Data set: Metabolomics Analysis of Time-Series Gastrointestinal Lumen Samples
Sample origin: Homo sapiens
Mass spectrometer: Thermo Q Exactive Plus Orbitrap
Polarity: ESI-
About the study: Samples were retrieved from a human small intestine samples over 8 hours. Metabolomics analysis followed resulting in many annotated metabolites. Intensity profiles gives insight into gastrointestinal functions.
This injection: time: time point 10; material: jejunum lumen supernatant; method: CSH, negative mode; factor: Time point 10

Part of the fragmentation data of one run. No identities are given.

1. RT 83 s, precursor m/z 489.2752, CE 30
{"msms": [[283.109, 100]]}

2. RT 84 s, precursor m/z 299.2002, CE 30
{"msms": [[196.772, 1], [299.200, 100]]}

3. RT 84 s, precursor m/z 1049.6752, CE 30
{"msms": [[224.068, 9], [255.232, 100], [480.307, 93], [554.343, 5]]}

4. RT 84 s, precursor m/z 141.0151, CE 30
{"msms": [[72.089, 88], [115.904, 96], [123.121, 98], [141.019, 100]]}

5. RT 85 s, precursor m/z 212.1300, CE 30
{"msms": [[92.049, 31], [136.042, 24], [141.000, 31], [146.096, 49], [148.111, 100], [156.011, 23]]}

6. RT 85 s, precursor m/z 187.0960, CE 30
{"msms": [[97.064, 7], [125.095, 100], [187.096, 56]]}

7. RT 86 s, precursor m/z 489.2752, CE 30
{"msms": [[283.109, 100]]}

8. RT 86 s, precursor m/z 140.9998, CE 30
{"msms": [[112.009, 100], [119.392, 89]]}

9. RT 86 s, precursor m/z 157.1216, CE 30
{"msms": [[93.052, 3], [96.976, 2], [113.924, 5], [157.122, 100]]}

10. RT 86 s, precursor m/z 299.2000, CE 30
{"msms": [[146.058, 1], [170.156, 1], [174.843, 1], [200.898, 1], [253.251, 1], [299.200, 100]]}

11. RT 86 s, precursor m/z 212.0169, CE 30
{"msms": [[92.049, 31], [134.026, 5], [136.042, 21], [141.000, 35], [146.096, 47], [148.111, 100], [156.011, 22]]}

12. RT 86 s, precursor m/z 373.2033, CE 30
{"msms": [[277.216, 100]]}

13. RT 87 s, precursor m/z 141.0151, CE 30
{"msms": [[91.490, 100], [108.196, 93]]}

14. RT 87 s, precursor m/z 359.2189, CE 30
{"msms": [[277.216, 100], [359.219, 12]]}

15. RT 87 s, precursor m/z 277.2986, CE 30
{"msms": [[233.226, 100]]}

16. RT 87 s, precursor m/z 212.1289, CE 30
{"msms": [[92.049, 32], [136.042, 25], [141.000, 36], [146.096, 49], [148.111, 100], [156.011, 23]]}

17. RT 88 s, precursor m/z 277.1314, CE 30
{"msms": [[277.216, 100], [277.289, 1]]}

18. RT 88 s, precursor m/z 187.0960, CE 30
{"msms": [[97.064, 6], [125.095, 100], [187.096, 58]]}

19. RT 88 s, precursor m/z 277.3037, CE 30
{"msms": [[233.226, 100], [259.206, 91]]}

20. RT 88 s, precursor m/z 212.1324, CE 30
{"msms": [[92.049, 32], [134.027, 5], [136.042, 22], [141.000, 32], [146.096, 45], [148.111, 100], [156.011, 20]]}

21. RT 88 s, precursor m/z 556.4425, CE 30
{"msms": [[78.958, 6], [159.986, 8], [255.232, 100], [256.235, 78], [257.238, 72], [277.216, 71], [278.220, 45], [281.247, 12], [287.745, 8], [304.201, 11], [408.907, 7], [432.289, 6], [481.310, 26], [482.311, 74], [484.835, 6]]}

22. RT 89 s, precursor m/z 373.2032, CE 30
{"msms": [[277.216, 100]]}

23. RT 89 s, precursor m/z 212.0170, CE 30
{"msms": [[92.049, 29], [134.027, 5], [136.042, 25], [141.000, 30], [146.096, 46], [148.111, 100], [156.011, 24]]}

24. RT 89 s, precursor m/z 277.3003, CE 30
{"msms": [[277.125, 1], [277.216, 100], [277.287, 1]]}

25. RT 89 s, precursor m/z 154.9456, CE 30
{"msms": [[154.924, 1], [154.946, 100]]}

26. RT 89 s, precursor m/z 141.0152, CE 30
{"msms": [[73.048, 87], [73.994, 80], [76.040, 80], [76.961, 85], [76.975, 97], [84.014, 80], [86.026, 95], [89.897, 82], [90.095, 85], [98.938, 76], [104.942, 100], [108.966, 94], [114.016, 85], [123.975, 79], [124.925, 91], [127.039, 91], [136.980, 93]]}

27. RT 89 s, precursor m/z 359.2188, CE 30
{"msms": [[277.216, 100], [359.219, 14]]}

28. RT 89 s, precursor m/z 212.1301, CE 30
{"msms": [[92.049, 27], [134.026, 5], [136.042, 23], [141.000, 31], [146.096, 45], [148.111, 100], [156.011, 22], [196.957, 5]]}

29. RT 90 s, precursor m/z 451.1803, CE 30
{"msms": [[154.946, 70], [172.956, 100], [277.216, 20]]}

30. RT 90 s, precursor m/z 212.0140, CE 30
{"msms": [[92.049, 35], [134.026, 8], [136.042, 26], [141.000, 37], [146.096, 53], [148.111, 100], [156.011, 23]]}

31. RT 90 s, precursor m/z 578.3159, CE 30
{"msms": [[179.838, 49], [203.129, 53], [204.113, 54], [278.218, 62], [280.235, 100], [379.731, 52], [481.996, 58]]}

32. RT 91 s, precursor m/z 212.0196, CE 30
{"msms": [[92.049, 27], [134.026, 4], [136.042, 23], [141.000, 29], [146.096, 42], [148.111, 100], [156.011, 18]]}

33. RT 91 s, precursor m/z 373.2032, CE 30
{"msms": [[277.216, 100]]}

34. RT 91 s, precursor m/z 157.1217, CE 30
{"msms": [[93.052, 1], [96.974, 4], [98.938, 1], [113.924, 8], [157.122, 100]]}

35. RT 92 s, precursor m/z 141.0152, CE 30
{"msms": [[93.083, 100]]}

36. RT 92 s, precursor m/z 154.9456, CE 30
{"msms": [[72.992, 1], [154.946, 100]]}

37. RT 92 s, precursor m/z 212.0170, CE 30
{"msms": [[92.049, 32], [134.027, 5], [136.042, 22], [141.000, 32], [146.096, 49], [148.111, 100], [156.011, 21]]}

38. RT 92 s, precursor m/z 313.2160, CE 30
{"msms": [[78.302, 1], [313.216, 100]]}

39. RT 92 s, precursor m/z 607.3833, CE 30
{"msms": [[71.012, 5], [75.007, 17], [85.028, 27], [87.007, 3], [95.012, 8], [99.007, 11], [113.023, 51], [117.017, 2], [129.018, 2], [149.059, 28], [175.023, 13], [176.083, 13], [203.113, 3], [431.349, 9], [607.383, 100]]}

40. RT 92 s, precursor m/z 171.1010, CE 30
{"msms": [[125.095, 2], [127.075, 2], [127.111, 6], [153.091, 2], [171.101, 100]]}

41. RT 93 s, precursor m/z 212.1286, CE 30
{"msms": [[92.049, 31], [136.042, 27], [141.000, 35], [146.096, 51], [148.111, 100], [156.011, 23]]}

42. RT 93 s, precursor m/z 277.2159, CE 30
{"msms": [[233.226, 1], [277.216, 100]]}

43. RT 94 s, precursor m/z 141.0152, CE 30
{"msms": [[77.776, 84], [141.018, 100]]}

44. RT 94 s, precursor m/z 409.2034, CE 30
{"msms": [[283.242, 20], [313.216, 100], [327.231, 39], [391.232, 35]]}

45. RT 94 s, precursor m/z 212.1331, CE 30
{"msms": [[92.049, 31], [134.027, 6], [136.042, 27], [141.000, 36], [146.096, 51], [148.111, 100], [156.011, 25]]}

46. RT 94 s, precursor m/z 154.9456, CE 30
{"msms": [[154.946, 100], [155.107, 1]]}

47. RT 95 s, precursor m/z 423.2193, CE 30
{"msms": [[198.678, 24], [198.695, 18], [283.242, 51], [304.225, 11], [327.233, 100]]}

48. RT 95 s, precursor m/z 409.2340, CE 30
{"msms": [[283.241, 50], [313.216, 44], [327.232, 100], [391.231, 20], [409.238, 35]]}

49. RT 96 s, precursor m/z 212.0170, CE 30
{"msms": [[92.049, 34], [136.042, 26], [141.000, 37], [146.096, 49], [148.111, 100], [156.011, 19], [197.022, 8], [212.013, 8]]}

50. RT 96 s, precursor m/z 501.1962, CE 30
{"msms": [[154.946, 79], [172.956, 100], [283.243, 14], [327.232, 38]]}

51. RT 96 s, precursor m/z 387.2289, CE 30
{"msms": [[99.807, 81], [135.700, 83], [178.405, 90], [218.530, 76], [255.162, 100]]}

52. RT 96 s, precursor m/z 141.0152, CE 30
{"msms": [[119.073, 76], [134.185, 64], [141.018, 100]]}

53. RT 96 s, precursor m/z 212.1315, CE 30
{"msms": [[92.049, 29], [134.026, 6], [136.042, 26], [141.000, 35], [146.096, 47], [148.111, 100], [156.010, 22]]}

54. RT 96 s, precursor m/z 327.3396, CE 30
{"msms": [[229.195, 22], [283.242, 100]]}

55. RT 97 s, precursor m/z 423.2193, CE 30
{"msms": [[89.597, 8], [118.462, 10], [130.583, 10], [178.372, 9], [201.273, 15], [283.240, 41], [327.232, 100], [391.258, 10]]}

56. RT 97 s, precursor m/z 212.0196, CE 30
{"msms": [[92.049, 31], [134.027, 5], [136.042, 25], [141.000, 28], [146.096, 47], [148.111, 100], [156.011, 21]]}

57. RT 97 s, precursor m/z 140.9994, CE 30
{"msms": [[76.114, 98], [78.028, 95], [81.540, 100], [87.914, 90]]}

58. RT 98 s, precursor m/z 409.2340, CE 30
{"msms": [[203.114, 7], [229.195, 5], [283.242, 41], [313.215, 8], [327.231, 100], [391.233, 50], [409.237, 50]]}

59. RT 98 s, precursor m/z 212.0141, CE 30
{"msms": [[92.049, 29], [134.026, 6], [136.042, 22], [141.000, 33], [146.096, 44], [148.111, 100], [156.011, 22]]}

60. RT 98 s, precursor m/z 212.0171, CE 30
{"msms": [[92.049, 31], [134.027, 6], [136.042, 22], [141.000, 34], [146.096, 46], [148.111, 100], [156.011, 23]]}
